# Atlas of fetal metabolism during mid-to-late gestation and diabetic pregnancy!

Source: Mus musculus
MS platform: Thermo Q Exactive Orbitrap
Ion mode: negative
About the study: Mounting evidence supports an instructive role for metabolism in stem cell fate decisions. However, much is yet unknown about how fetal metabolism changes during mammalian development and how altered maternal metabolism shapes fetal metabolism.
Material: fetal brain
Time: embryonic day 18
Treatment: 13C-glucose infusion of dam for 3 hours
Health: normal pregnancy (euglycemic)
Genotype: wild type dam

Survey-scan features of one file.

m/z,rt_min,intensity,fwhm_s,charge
182.897,24.69,5.2e4,46,-
242.960,24.69,2.0e4,136,-
169.085,24.69,1.9e4,347,-
302.927,24.69,1.4e4,133,-
169.052,24.69,7.8e3,36,-
167.052,24.75,1.9e4,43,-
264.942,24.75,8.7e3,90,-
277.930,24.82,1.1e4,200,-
244.118,24.82,7.8e3,159,-
106.039,24.87,1.2e5,14,-
201.112,24.87,8.9e3,119,-
412.984,24.87,8.6e3,279,-
242.219,24.87,8.1e3,39,-
166.038,24.93,8.0e3,43,-
414.011,24.99,8.9e3,25,-
198.075,24.99,8.7e3,90,-
314.024,24.99,8.4e3,14,-
275.091,24.99,8.3e3,32,-
200.950,25.05,9.8e3,115,-
166.045,25.11,2.0e4,72,-
183.003,25.11,1.1e4,50,-
136.039,25.11,8.6e3,50,-
281.159,25.11,7.9e3,68,-
106.039,25.17,5.4e4,14,-
182.929,25.17,3.0e4,21,-
186.516,25.17,1.1e4,123,-
181.085,25.17,9.3e3,85,-
408.167,25.23,8.8e3,201,-
448.210,25.23,8.2e3,32,-
166.060,25.29,2.1e4,97,-
195.101,25.29,9.9e3,46,-
118.902,25.29,8.1e3,25,-
182.990,25.35,6.1e4,222,-
166.075,25.35,2.2e4,29,-
213.112,25.35,1.0e4,88,-
196.096,25.35,9.3e3,107,-
182.994,25.41,1.8e4,46,-
182.995,25.47,2.1e4,46,-
139.075,25.47,8.3e3,67,-
336.868,25.47,7.9e3,25,-
183.028,25.53,4.3e4,67,-
184.951,25.53,2.5e4,151,-
420.167,25.53,1.0e4,117,-
166.045,25.59,2.1e4,74,-
248.972,25.59,9.8e3,84,-
179.987,25.59,8.7e3,71,-
182.895,25.65,4.0e4,21,-
136.039,25.65,8.0e3,140,-
166.060,25.71,2.0e4,24,-
258.112,25.71,8.8e3,49,-
184.943,25.71,8.4e3,25,-
414.011,25.82,8.6e3,91,-
106.039,25.88,7.3e4,14,-
166.078,25.88,1.9e4,57,-
182.980,25.88,1.9e4,56,-
166.110,25.88,1.3e4,110,-
227.164,25.88,9.2e3,127,-
395.088,25.94,8.0e3,31,-
155.033,25.94,8.0e3,81,-
184.952,26.00,2.4e4,92,-
254.075,26.12,8.4e3,53,-
184.932,26.23,2.1e4,175,-
167.052,26.30,2.1e4,84,-
182.940,26.30,1.7e4,63,-
267.108,26.35,1.0e4,221,-
194.938,26.35,8.5e3,127,-
309.169,26.35,8.4e3,121,-
167.106,26.35,8.3e3,84,-
94.991,26.41,2.1e4,18,-
139.013,26.41,8.1e3,113,-
182.935,26.47,5.9e4,49,-
166.059,26.59,1.9e4,38,-
183.003,26.59,8.6e3,28,-
182.990,26.64,5.9e4,35,-
182.937,26.64,4.4e4,17,-
182.980,26.64,3.2e4,28,-
182.946,26.64,3.0e4,42,-
166.064,26.64,1.8e4,28,-
166.038,26.64,1.5e4,80,-
166.068,26.64,1.2e4,28,-
184.943,26.64,9.7e3,31,-
183.028,26.70,4.7e4,31,-
182.929,26.70,3.7e4,34,-
166.047,26.70,2.0e4,70,-
166.031,26.70,1.5e4,17,-
184.977,26.70,1.0e4,14,-
334.017,26.70,8.5e3,67,-
281.159,26.70,8.2e3,80,-
87.018,26.70,8.2e3,162,-
154.049,26.70,7.8e3,52,-
211.143,26.82,1.1e4,28,-
253.143,26.87,9.0e3,21,-
231.005,26.87,7.8e3,31,-
167.052,26.94,2.4e4,35,-
72.991,26.94,8.0e3,97,-
166.064,26.99,1.7e4,31,-
116.927,27.05,5.4e4,17,-
182.895,27.05,3.8e4,21,-
194.904,27.05,2.2e4,31,-
184.894,27.16,1.4e4,28,-
321.010,27.22,8.1e3,52,-
420.167,27.39,8.9e3,24,-
106.039,27.45,6.9e4,14,-
167.052,27.45,2.0e4,21,-
312.144,27.62,7.8e3,69,-
